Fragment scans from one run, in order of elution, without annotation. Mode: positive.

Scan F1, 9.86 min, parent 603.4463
601.4307 15
603.4466 999

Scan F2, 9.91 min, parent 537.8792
133.0856 995
177.1132 999
283.2608 488
333.1842 690
377.2156 619
378.2173 491
525.2853 781

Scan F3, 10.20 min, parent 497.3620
171.1390 317
199.1667 685
255.2299 528
283.2600 332
381.2784 999
382.2766 441

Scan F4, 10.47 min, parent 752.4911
133.0857 42
144.0756 96
166.0886 41
177.1051 57
188.1023 37
210.1116 41
243.1133 41
331.1858 37
377.2125 39
752.4855 999

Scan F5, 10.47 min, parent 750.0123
144.0791 736
166.0902 999
177.1113 805
188.1020 765
210.1154 410
232.1228 413
266.1548 424
333.1865 454

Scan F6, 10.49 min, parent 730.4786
133.0858 90
144.0743 49
166.0875 72
177.1098 99
188.1037 32
199.0952 30
210.1098 39
221.1348 32
701.3920 29
730.4693 999

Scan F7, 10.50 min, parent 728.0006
117.0909 248
133.0840 999
144.0751 872
155.0985 298
166.0853 608
177.1092 262
188.1035 416
210.1116 248
221.1367 357
333.1815 660
421.2376 416
701.3881 250

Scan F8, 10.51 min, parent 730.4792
133.0845 72
144.0744 62
177.1091 44
377.2163 36
421.2455 40
728.4870 33
730.4725 999

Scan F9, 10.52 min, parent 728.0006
133.0845 840
144.0755 914
166.0885 999
177.1126 673
210.1151 356
221.1385 694
232.1267 409
377.2163 614

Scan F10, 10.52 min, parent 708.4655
133.0857 29
144.0762 36
166.0880 28
177.1117 57
178.1160 20
188.0990 38
289.1660 21
333.1887 19
421.2357 17
705.4844 19
708.4604 999

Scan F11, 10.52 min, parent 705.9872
131.0672 303
133.0843 928
144.0769 562
166.0891 413
175.0889 200
177.1121 999
188.1009 660
210.1201 196
221.1364 210
232.1259 201
333.1896 357
358.2687 274
377.2154 401
701.3915 300

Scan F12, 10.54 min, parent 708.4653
133.0861 22
144.0756 55
166.0898 16
177.1108 43
188.1031 18
210.1131 27
221.1385 18
375.1954 12
377.2144 15
419.2241 15
421.2343 19
487.3207 15
706.4831 16
708.4620 999

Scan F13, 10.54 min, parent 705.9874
133.0867 999
144.0751 633
166.0907 170
177.1102 624
188.1017 322
232.1282 164
333.1913 307
377.2126 375
421.2424 238
701.4133 342

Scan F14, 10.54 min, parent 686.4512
133.0852 34
144.0751 46
166.0867 25
177.1103 41
188.1005 32
199.0967 32
333.1915 33
377.2119 30
421.2407 45
613.3415 21
686.4484 999

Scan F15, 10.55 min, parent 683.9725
97.1017 220
133.0870 554
144.0766 833
166.0872 667
177.1113 999
188.1019 777
210.1119 359
221.1375 225
289.1619 271
314.2532 313
333.1851 248
377.2139 644
413.2827 269
421.2425 489
437.2359 239
523.2659 250

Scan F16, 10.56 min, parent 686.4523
117.0894 11
133.0839 50
144.0766 26
166.0879 32
177.1130 20
188.1006 13
210.1154 11
221.1364 15
232.1227 14
333.1823 12
375.1943 11
377.2190 18
378.2168 13
421.2340 14
455.3484 13
471.3207 12
557.4238 12
686.4477 999

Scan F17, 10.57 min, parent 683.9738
117.0876 176
133.0847 999
134.0883 187
144.0758 833
155.0976 211
155.1785 183
166.0893 657
175.0939 273
177.1100 805
188.1017 564
221.1384 194
232.1236 176
265.1609 385
287.1419 194
289.1617 219
333.1892 196
377.2141 330
421.2376 227
455.3251 260
457.3159 187
463.2503 185
513.3732 193

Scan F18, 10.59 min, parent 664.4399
133.0853 20
144.0756 49
166.0910 25
167.0953 11
177.1104 36
188.1027 11
210.1140 14
232.1314 10
254.1433 9
289.1627 17
333.1921 18
358.2655 10
377.2153 17
421.2393 26
429.2789 10
441.3180 9
499.3613 10
513.3760 11
529.3552 9
569.3022 12
613.3322 14
664.4365 999

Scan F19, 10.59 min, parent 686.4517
133.0842 38
144.0764 68
166.0873 50
210.1158 32
289.1574 33
686.4495 999

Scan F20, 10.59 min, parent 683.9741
133.0824 719
166.0889 461
177.1116 476
210.1143 999
377.2158 415
421.2517 411

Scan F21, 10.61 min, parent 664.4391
133.0848 57
144.0757 38
166.0910 35
177.1121 37
178.1152 18
221.1379 23
333.1967 17
377.2144 40
421.2361 20
499.3534 17
543.4047 21
657.3807 25
658.3633 16
661.4855 16
664.4377 999

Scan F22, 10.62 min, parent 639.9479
133.0842 825
144.0766 876
166.0869 645
169.1940 161
177.1106 999
188.1015 255
210.1159 155
221.1373 305
289.1577 166
314.2410 234
333.1908 390
375.1864 148
377.2156 341
419.2162 147
420.2364 150
421.2410 242
441.3239 147
569.3058 210

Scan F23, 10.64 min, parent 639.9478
97.0998 298
133.0854 999
144.0761 862
166.0879 576
177.1115 866
188.0996 337
221.1397 457
232.1294 184
377.2141 410
391.1932 191
419.2222 261
421.2370 368
455.3474 162
463.2563 174
515.3472 257
543.3821 152
613.3319 293

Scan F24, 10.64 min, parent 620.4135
133.0857 38
144.0762 74
166.0874 26
177.1095 71
188.1028 34
221.1382 32
333.1874 46
377.2072 29
421.2388 24
620.4111 999

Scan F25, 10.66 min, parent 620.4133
133.0859 21
144.0742 34
166.0886 33
177.1090 35
178.1160 11
210.1122 11
221.1373 8
289.1571 8
333.1865 13
375.2013 10
377.2183 17
419.2261 11
421.2465 7
513.3744 7
569.3007 7
613.3400 12
617.4536 15
618.4603 11
620.4114 999

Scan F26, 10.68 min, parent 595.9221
133.0850 976
144.0765 999
166.0891 774
177.1110 997
188.1030 589
210.1151 232
232.1304 238
333.1848 353
377.2143 525
378.2191 340
421.2460 353
465.2688 240
485.3563 289
499.3611 400

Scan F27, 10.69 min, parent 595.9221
133.0851 999
134.0875 130
144.0754 716
146.0943 94
166.0901 368
177.1108 783
178.1179 114
188.1053 243
221.1381 259
289.1615 109
333.1897 230
377.2162 492
419.2282 121
421.2438 204
465.2593 99
469.3604 96
471.3385 98
507.2651 112
513.3711 107
525.2910 118
543.3898 112
569.3080 159

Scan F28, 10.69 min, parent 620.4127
133.0885 32
144.0746 74
166.0911 75
177.1113 87
188.1043 33
210.1134 43
620.4129 999

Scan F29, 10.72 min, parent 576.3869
122.0608 14
133.0851 48
134.0872 14
144.0748 61
166.0879 20
177.1127 39
188.1040 30
210.1200 13
221.1379 15
333.1895 24
347.1653 12
375.1927 16
377.2159 26
413.2992 15
421.2421 23
435.2162 15
569.3198 14
570.3261 12
573.4368 15
576.3852 999

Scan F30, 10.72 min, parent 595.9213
133.0853 552
144.0773 733
166.0878 771
177.1101 999
333.1917 389
377.2078 539

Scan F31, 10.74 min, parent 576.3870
133.0848 51
144.0758 69
177.1126 70
188.1017 74
210.1154 34
377.2156 43
421.2350 50
455.3274 37
525.2764 37
569.3100 41
576.3829 999

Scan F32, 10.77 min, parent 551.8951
133.0857 893
144.0761 999
166.0891 618
177.1108 653
178.1133 375
377.2126 583
378.2230 487

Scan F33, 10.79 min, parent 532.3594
133.0861 58
144.0757 63
156.1009 24
177.1093 36
188.1026 30
377.2252 37
421.2467 27
443.3022 40
481.2692 40
529.4092 28
532.3585 999

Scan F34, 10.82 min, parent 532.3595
133.0858 68
144.0758 93
156.1013 52
177.1127 55
289.1638 46
333.1860 73
377.2129 39
525.2979 46
530.3753 54
532.3568 999

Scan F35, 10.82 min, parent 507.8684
133.0863 999
144.0772 679
177.1110 467
377.2179 675

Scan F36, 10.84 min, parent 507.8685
133.0856 999
177.1103 737
333.1826 795

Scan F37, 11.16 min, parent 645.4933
643.4785 51
645.4901 999

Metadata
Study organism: Homo sapiens
Mass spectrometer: maXis
Health: no asthma
Material: child mattress dust
Dataset: Mattress Dust
MassIVE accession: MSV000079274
